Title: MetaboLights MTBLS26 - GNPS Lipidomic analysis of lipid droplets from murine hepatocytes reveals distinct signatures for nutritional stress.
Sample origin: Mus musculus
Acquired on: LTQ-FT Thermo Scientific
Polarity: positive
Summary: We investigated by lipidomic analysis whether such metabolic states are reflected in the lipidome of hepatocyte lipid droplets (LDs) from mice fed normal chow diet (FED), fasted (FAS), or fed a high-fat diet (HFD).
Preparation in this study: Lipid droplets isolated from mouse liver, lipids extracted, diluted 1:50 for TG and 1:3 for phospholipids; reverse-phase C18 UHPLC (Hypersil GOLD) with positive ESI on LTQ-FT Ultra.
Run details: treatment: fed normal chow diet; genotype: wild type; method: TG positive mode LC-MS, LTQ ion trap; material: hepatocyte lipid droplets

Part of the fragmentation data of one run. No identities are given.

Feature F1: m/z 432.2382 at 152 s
mzs = [174.956,235.177,266.957,296.002,343.167,344.075,363.860,369.350,374.167,385.768,387.020,396.082,414.266,415.212]
intensities = [6,6,5,10,25,44,11,10,10,9,85,8,14,100]

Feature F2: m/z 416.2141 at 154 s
mzs = [119.092,120.118,127.992,133.156,247.073,277.925,279.967,295.018,295.969,327.967,369.920,370.954,398.224,399.085]
intensities = [100,52,2,9,2,5,2,6,15,6,3,20,5,2]

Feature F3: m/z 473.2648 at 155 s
mzs = [257.957,259.872,297.310,338.992,346.325,391.042,404.884,412.982,426.863,427.437,428.326,436.727,455.094,456.131]
intensities = [24,15,17,23,13,54,100,32,87,33,56,7,54,12]

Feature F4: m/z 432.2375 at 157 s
mzs = [216.949,219.031,236.234,273.334,281.133,296.019,343.085,343.966,360.951,363.866,372.000,386.000,387.095,415.144]
intensities = [4,21,4,14,13,6,27,66,4,19,9,7,80,100]

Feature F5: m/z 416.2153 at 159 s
mzs = [119.122,120.116,127.154,133.173,276.951,278.154,280.092,295.149,296.104,328.038,369.694,370.982,397.715,398.351]
intensities = [100,55,6,6,3,4,4,3,15,3,5,12,3,2]

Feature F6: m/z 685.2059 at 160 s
mzs = [222.218,266.885,268.036,282.134,341.051,341.927,355.001,356.111,428.968,429.896,446.059,503.772,616.738,667.790]
intensities = [4,5,4,3,28,35,10,22,53,100,4,3,4,6]

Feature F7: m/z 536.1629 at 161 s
mzs = [221.153,280.981,298.723,502.891,518.759,519.384]
intensities = [2,54,6,40,100,3]

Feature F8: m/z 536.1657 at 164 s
mzs = [221.216,280.983,298.753,502.848,517.820,518.803]
intensities = [2,50,3,36,2,100]

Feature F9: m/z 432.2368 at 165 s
mzs = [257.861,296.782,322.772,341.991,343.055,344.017,348.774,363.661,371.921,385.996,387.163,389.820,414.027,414.981]
intensities = [7,7,7,11,15,76,6,16,22,41,70,9,19,100]

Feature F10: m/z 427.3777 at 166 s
mzs = [129.069,141.016,185.179,262.998,268.885,287.092,301.185,315.051,358.877,367.126,369.228,383.187,408.802,409.452]
intensities = [34,3,5,3,100,27,5,5,7,4,4,3,4,14]

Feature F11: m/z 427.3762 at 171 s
mzs = [111.143,129.016,185.222,233.039,268.772,287.083,291.009,315.085,344.948,358.874,359.923,382.334,409.224,409.977]
intensities = [16,46,4,4,100,45,3,6,4,7,3,4,2,6]

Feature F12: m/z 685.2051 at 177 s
mzs = [206.918,221.175,266.999,325.951,341.016,342.032,354.933,356.112,428.990,429.903,445.884,500.817,558.857,667.853]
intensities = [3,4,6,6,34,27,13,24,77,100,4,3,3,5]

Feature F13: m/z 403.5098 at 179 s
mzs = [129.955,175.044,190.140,277.135,281.226,319.044,328.831,334.937,335.790,342.762,344.039,345.046,358.863,361.732]
intensities = [9,8,31,12,8,14,36,100,20,16,18,8,8,16]

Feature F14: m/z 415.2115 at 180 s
mzs = [119.115,127.123,133.128,276.970,278.964,288.854,295.070,326.922,344.768,346.952,397.045]
intensities = [100,6,4,7,6,3,14,26,4,7,6]

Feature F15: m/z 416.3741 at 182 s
mzs = [119.122,120.130,202.945,256.000,278.141,280.004,327.921,330.995,336.194,347.943,369.927,370.999,396.044,398.077]
intensities = [60,50,23,6,5,5,25,5,13,11,41,100,5,15]

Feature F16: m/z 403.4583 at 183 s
mzs = [191.036,217.050,226.858,265.126,266.999,276.854,334.929,335.868,342.887,345.045,347.139,357.095,385.298,386.384]
intensities = [6,9,29,5,11,22,100,10,33,33,5,10,23,8]

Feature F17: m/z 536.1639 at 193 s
mzs = [221.133,281.006,298.777,502.843,518.752]
intensities = [3,52,3,33,100]

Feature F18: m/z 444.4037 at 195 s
mzs = [227.047,293.133,308.900,318.959,358.783,376.104,376.970,381.101,396.919,398.160,398.669,399.360,426.504,427.151]
intensities = [8,7,19,6,6,39,35,11,11,47,9,11,42,100]

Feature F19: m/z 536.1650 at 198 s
mzs = [281.018,298.719,502.855,518.748,519.403]
intensities = [52,4,35,100,3]

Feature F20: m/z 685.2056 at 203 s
mzs = [207.239,208.156,221.139,267.178,282.078,341.026,342.087,355.017,356.079,428.943,429.933,548.682,658.549,667.609]
intensities = [3,3,4,4,2,25,24,16,14,60,100,4,2,4]

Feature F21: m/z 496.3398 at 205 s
mzs = [184.046,274.993,290.952,460.722,477.732,478.276]
intensities = [52,5,4,14,3,100]

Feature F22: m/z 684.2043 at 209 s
mzs = [207.167,280.783,281.302,341.041,355.087,428.928,666.862]
intensities = [3,3,2,35,22,100,2]

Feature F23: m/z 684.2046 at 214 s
mzs = [221.071,267.016,281.033,341.010,355.061,358.171,428.940]
intensities = [2,3,4,28,15,3,100]

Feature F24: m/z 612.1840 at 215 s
mzs = [221.218,267.005,269.042,281.175,283.139,354.985,356.029,356.999,373.012,578.890,595.057]
intensities = [9,7,6,7,3,54,33,100,7,6,4]

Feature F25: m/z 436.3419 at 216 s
mzs = [149.191,222.921,232.835,368.076,369.008,390.372,391.084]
intensities = [2,15,2,3,3,29,100]

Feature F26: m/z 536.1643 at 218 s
mzs = [280.984,502.820,518.785]
intensities = [53,32,100]

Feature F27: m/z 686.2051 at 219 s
mzs = [341.104,342.177,343.032,355.014,356.996,428.663,429.163,430.024,431.032,446.821,617.937,625.828,652.504,669.011]
intensities = [18,7,17,10,17,7,26,25,100,4,9,4,3,4]

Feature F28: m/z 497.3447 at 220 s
mzs = [184.131,185.108,291.908,428.877,461.544,478.763,479.287]
intensities = [27,9,2,3,13,8,100]

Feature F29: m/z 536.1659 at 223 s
mzs = [221.195,280.983,298.777,502.838,518.766]
intensities = [4,50,4,39,100]

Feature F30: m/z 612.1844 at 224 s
mzs = [221.056,267.059,268.042,268.980,281.056,282.128,283.177,355.081,355.934,357.073,371.036,373.007,565.526,594.165]
intensities = [7,6,3,6,9,5,8,55,27,100,4,5,3,3]

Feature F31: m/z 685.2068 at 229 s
mzs = [221.240,340.946,342.086,355.001,356.100,420.813,428.901,429.902,496.365,520.962,522.498,548.915,616.897,638.716]
intensities = [7,30,29,20,29,4,74,100,3,2,2,5,6,4]

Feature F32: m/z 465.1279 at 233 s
mzs = [171.207,297.224,305.002,329.273,338.778,396.815,404.822,407.496,418.787,429.000,436.045,447.000,447.525,448.094]
intensities = [58,5,14,3,6,100,8,5,81,4,6,32,34,64]

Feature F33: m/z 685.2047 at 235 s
mzs = [221.134,222.281,267.047,268.176,281.140,341.182,341.994,355.208,356.099,429.013,430.016,446.033,638.322,667.685]
intensities = [5,3,4,4,2,27,25,17,11,68,100,11,2,5]

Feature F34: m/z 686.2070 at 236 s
mzs = [266.897,269.175,341.054,342.021,343.048,355.196,357.214,360.958,369.821,428.974,429.990,431.025,600.547,617.732]
intensities = [5,4,23,16,19,10,8,4,5,31,39,100,4,7]

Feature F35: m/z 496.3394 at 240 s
mzs = [184.157,274.840,282.978,291.004,359.871,427.892,428.998,438.388,449.857,459.819,460.453,461.003,477.780,478.291]
intensities = [34,7,4,4,5,7,3,4,4,3,12,11,10,100]

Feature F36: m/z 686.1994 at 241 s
mzs = [221.012,280.953,341.133,342.100,343.092,355.056,357.135,428.887,429.868,430.846,617.837,640.139,668.279,669.038]
intensities = [4,3,8,5,17,17,19,53,19,100,9,3,4,3]

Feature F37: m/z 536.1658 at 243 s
mzs = [221.123,281.012,298.807,502.828,518.794]
intensities = [3,50,4,32,100]

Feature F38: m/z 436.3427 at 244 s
mzs = [222.932,240.998,367.935,368.920,390.470,391.023,418.184]
intensities = [24,2,4,3,39,100,5]

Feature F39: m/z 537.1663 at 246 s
mzs = [280.958,281.970,299.733,416.116,503.324,503.958,518.760,519.789,527.941]
intensities = [28,32,2,3,3,36,5,100,2]

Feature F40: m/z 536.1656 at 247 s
mzs = [221.171,281.016,298.778,502.816,518.730,519.308]
intensities = [3,54,6,35,100,7]

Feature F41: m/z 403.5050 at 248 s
mzs = [190.095,218.990,227.048,276.921,283.275,284.221,328.353,329.063,334.827,357.012]
intensities = [6,3,2,3,36,100,3,18,24,8]

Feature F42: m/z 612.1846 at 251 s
mzs = [221.124,267.086,269.081,281.061,283.074,355.025,355.993,357.017,370.918,373.052]
intensities = [2,7,3,4,4,49,29,100,3,4]

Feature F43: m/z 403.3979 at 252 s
mzs = [175.088,190.001,209.154,266.954,276.949,283.255,284.333,320.928,328.876,334.922,336.083,344.888,357.819,385.025]
intensities = [6,2,5,6,9,25,100,3,10,38,3,4,2,9]

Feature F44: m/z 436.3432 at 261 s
mzs = [149.157,222.919,351.010,368.840,391.177,419.351,427.764]
intensities = [3,28,2,9,100,2,3]

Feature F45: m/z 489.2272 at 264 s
mzs = [119.157,157.141,185.086,207.144,209.164,229.138,247.198,263.176,265.185,293.009,369.133,383.034,401.019,420.692]
intensities = [41,11,7,15,19,29,11,10,12,78,66,100,29,57]

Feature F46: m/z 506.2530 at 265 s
mzs = [282.056,283.139,284.129,307.136,368.825,369.866,406.321,414.744,437.795,438.824,445.861,459.720,488.369,489.193]
intensities = [10,13,5,4,7,8,5,12,27,6,4,5,20,100]

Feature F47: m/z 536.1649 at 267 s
mzs = [221.170,280.999,490.088,491.097,502.810,517.583,518.705,519.303]
intensities = [2,51,10,4,37,2,100,4]

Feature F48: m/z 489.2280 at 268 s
mzs = [119.062,207.210,209.150,229.113,233.191,247.065,265.046,293.086,352.769,369.197,383.050,400.979,420.752,442.981]
intensities = [39,18,27,29,12,25,12,54,29,42,100,48,39,9]

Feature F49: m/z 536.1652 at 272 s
mzs = [221.065,281.028,467.845,490.053,502.789,503.345,518.762]
intensities = [3,52,2,5,30,4,100]

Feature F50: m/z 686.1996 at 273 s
mzs = [267.122,280.904,295.043,326.961,341.066,342.128,343.055,355.109,356.031,357.052,428.972,430.013,430.967,617.700]
intensities = [7,7,3,6,27,9,16,7,6,10,47,37,100,14]

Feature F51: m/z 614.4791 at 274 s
mzs = [221.160,271.187,283.011,355.117,356.068,357.083,358.205,359.032,415.218,546.210,546.904,597.157]
intensities = [9,2,2,8,7,17,9,10,11,3,5,100]

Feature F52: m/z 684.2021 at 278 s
mzs = [221.144,266.886,281.233,340.954,355.089,428.972,666.752]
intensities = [4,6,2,32,20,100,3]

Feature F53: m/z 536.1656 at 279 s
mzs = [221.234,281.094,298.204,298.867,502.814,518.771]
intensities = [2,55,2,3,30,100]

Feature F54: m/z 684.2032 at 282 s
mzs = [221.135,267.144,340.931,355.094,358.670,428.988,666.739]
intensities = [3,4,43,17,3,100,4]

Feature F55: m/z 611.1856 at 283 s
mzs = [221.034,222.064,267.096,268.093,281.137,282.156,355.007,356.006,371.048,371.985,474.783,542.835,593.520]
intensities = [6,3,9,12,6,8,70,100,3,5,4,3,3]

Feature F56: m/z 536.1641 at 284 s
mzs = [221.131,281.095,298.685,467.934,502.864,518.766]
intensities = [3,48,2,3,37,100]

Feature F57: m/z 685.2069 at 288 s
mzs = [281.011,341.067,342.018,355.087,356.052,370.869,428.980,429.932,593.920,616.589,667.104,668.027]
intensities = [2,22,21,17,8,2,62,100,4,5,4,4]

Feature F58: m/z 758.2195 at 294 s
mzs = [267.172,281.107,325.041,340.955,415.162,429.074,502.909,621.500,650.848,690.400,699.175,711.952,738.108,740.405]
intensities = [5,100,4,13,7,22,36,4,5,7,6,4,11,5]

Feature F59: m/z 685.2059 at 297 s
mzs = [221.225,268.240,341.102,342.065,355.129,356.108,410.312,428.949,430.029,548.725,616.776]
intensities = [4,4,35,21,13,25,2,67,100,2,9]

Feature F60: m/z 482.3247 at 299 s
mzs = [269.091,283.317,341.411,346.043,413.900,414.404,414.982,437.303,464.226,465.149]
intensities = [3,2,17,5,6,3,3,2,60,100]

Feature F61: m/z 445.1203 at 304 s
mzs = [308.947,341.053,362.679,376.705,427.319,428.938]
intensities = [3,13,2,20,3,100]

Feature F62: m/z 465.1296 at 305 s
mzs = [171.097,172.211,283.239,298.046,328.830,349.125,396.893,407.045,418.933,420.128,446.139,446.725,447.388,448.069]
intensities = [100,9,4,2,7,3,23,2,16,2,2,11,16,15]

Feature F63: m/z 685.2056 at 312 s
mzs = [207.186,282.102,341.077,342.009,355.027,356.023,429.005,430.023,446.022,548.898,559.038,616.778,666.884]
intensities = [4,3,28,23,16,16,50,100,3,3,2,9,3]

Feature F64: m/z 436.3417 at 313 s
mzs = [222.857,300.212,300.808,367.826,368.939,377.083,390.747,391.286,418.062,418.801,419.346]
intensities = [32,5,2,6,3,2,100,62,4,3,8]

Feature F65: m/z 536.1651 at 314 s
mzs = [281.008,296.986,298.251,298.967,467.704,502.781,503.306,518.777]
intensities = [56,2,2,3,3,40,2,100]

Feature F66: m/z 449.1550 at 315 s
mzs = [171.155,234.966,236.140,302.906,313.053,332.912,363.996,380.961,388.862,403.078,431.757,433.011,440.353]
intensities = [3,6,100,3,4,3,3,14,4,3,3,15,3]

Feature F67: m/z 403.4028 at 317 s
mzs = [175.138,190.002,200.092,266.940,276.896,283.325,284.332,321.015,334.865,342.687,345.022,356.837,385.309,385.922]
intensities = [13,18,11,18,17,13,22,11,100,17,19,15,15,15]

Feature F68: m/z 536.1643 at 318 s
mzs = [280.965,467.758,502.816,518.745]
intensities = [56,3,38,100]

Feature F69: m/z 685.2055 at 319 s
mzs = [221.108,267.998,326.089,341.123,342.140,355.029,356.120,428.921,429.951,446.001,548.829,611.678,616.822,625.513]
intensities = [3,3,5,31,23,13,22,67,100,3,6,3,11,3]

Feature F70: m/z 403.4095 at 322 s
mzs = [132.094,174.909,189.958,235.995,266.859,275.144,276.890,317.893,318.818,334.859,343.097,367.151,385.174,386.115]
intensities = [11,7,32,10,13,7,28,14,13,100,10,11,17,14]

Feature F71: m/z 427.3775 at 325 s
mzs = [129.146,185.068,201.082,251.104,268.908,287.034,290.989,301.002,311.228,341.996,344.927,358.842,369.323,409.306]
intensities = [58,6,3,3,100,54,5,5,4,3,4,26,9,11]

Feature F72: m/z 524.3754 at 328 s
mzs = [184.106,312.127,328.231,388.964,455.736,456.909,477.983,479.377,505.773,506.382,507.271]
intensities = [18,2,2,5,11,11,4,6,2,100,3]

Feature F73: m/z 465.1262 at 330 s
mzs = [172.148,251.052,251.773,312.050,337.135,339.854,381.131,396.755,410.406,418.947,420.049,446.872,447.376,448.102]
intensities = [15,5,8,7,4,7,6,100,7,55,9,16,13,49]

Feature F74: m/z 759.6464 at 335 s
mzs = [281.009,282.041,340.962,356.050,415.005,430.027,502.999,503.833,622.546,653.511,677.820,690.235,690.937,742.044]
intensities = [100,57,9,9,10,20,11,39,11,8,10,9,34,19]

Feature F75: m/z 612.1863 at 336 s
mzs = [221.184,222.140,223.168,266.997,267.967,269.125,281.076,283.152,355.008,356.004,356.987,373.121,594.641,595.237]
intensities = [6,2,4,7,2,6,6,5,64,32,100,5,4,3]

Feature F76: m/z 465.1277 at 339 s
mzs = [261.031,283.091,328.828,352.223,381.000,395.944,396.879,398.224,404.948,419.044,419.774,423.137,447.220,447.968]
intensities = [16,4,12,9,4,9,100,9,11,51,8,7,45,34]

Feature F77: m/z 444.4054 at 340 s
mzs = [254.138,294.919,307.370,308.868,311.230,327.870,358.400,362.687,375.900,376.875,398.047,426.042,427.102,428.228]
intensities = [9,15,14,33,26,10,8,11,96,100,34,10,36,8]

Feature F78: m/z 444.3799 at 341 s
mzs = [227.041,301.043,307.922,308.998,311.296,327.913,376.953,384.048,385.229,387.226,398.319,399.320,426.095,427.357]
intensities = [9,8,15,23,36,20,81,25,7,9,8,15,50,100]

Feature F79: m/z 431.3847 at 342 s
mzs = [117.037,181.222,209.058,216.941,226.218,227.072,228.121,244.125,294.875,341.066,342.922,360.830,362.725,413.204]
intensities = [6,8,16,5,13,22,29,49,26,10,48,4,100,7]

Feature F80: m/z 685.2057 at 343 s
mzs = [208.195,282.097,341.065,342.038,354.985,355.902,358.671,428.935,429.959,548.820,602.533,616.647,617.212,626.546]
intensities = [3,2,44,26,15,15,4,63,100,2,5,11,2,3]

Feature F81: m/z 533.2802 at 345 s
mzs = [261.015,380.773,396.905,404.983,406.869,420.228,433.247,464.752,465.775,476.093,486.789,488.037,491.139,497.327]
intensities = [27,14,58,28,14,10,31,100,10,23,32,15,11,16]

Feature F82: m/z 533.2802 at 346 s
mzs = [304.863,310.677,372.873,396.935,405.017,406.093,406.727,413.315,433.037,448.181,464.850,465.901,486.963,516.227]
intensities = [7,13,8,42,15,10,5,10,8,14,100,14,8,6]

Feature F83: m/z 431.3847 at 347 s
mzs = [131.093,173.081,181.190,191.147,198.203,209.201,217.084,226.129,227.007,228.220,243.807,294.866,342.969,362.724]
intensities = [8,24,5,8,6,12,5,8,14,29,100,11,28,72]

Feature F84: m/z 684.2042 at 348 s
mzs = [221.196,266.879,324.965,341.028,354.968,428.939,445.025]
intensities = [6,4,3,34,21,100,3]

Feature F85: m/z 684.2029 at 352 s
mzs = [207.055,267.014,281.110,340.977,355.109,370.833,428.916,445.061,666.841]
intensities = [4,5,4,42,21,2,100,3,2]

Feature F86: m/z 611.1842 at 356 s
mzs = [221.108,222.048,267.109,268.104,281.024,282.098,354.985,355.976,370.965,372.009,542.587,593.537]
intensities = [5,2,8,13,8,6,62,100,4,4,4,5]

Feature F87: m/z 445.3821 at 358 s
mzs = [308.908,341.078,362.816,376.802,398.859,427.182,428.949]
intensities = [4,11,3,27,2,3,100]

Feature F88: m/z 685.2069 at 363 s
mzs = [207.090,281.905,325.906,341.040,342.068,355.082,356.149,428.942,430.025,548.716,616.698,638.636,667.075]
intensities = [2,3,2,17,23,18,17,67,100,3,12,2,3]

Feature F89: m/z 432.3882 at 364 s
mzs = [132.126,173.146,175.107,199.062,210.269,228.243,243.766,244.814,295.776,343.843,363.899,385.802,386.909,415.144]
intensities = [7,16,8,9,11,22,68,100,8,10,25,9,23,18]

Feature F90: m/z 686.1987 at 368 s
mzs = [221.220,269.043,341.097,342.074,343.087,355.025,356.107,356.995,428.876,429.961,430.943,617.718,669.253,676.775]
intensities = [6,6,9,8,26,8,8,16,38,22,100,4,20,4]

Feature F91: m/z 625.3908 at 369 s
mzs = [221.144,265.315,266.043,295.995,420.723,439.384,440.277,475.410,488.731,555.952,556.776,557.407,578.768]
intensities = [7,3,3,4,4,7,100,2,13,2,27,3,4]
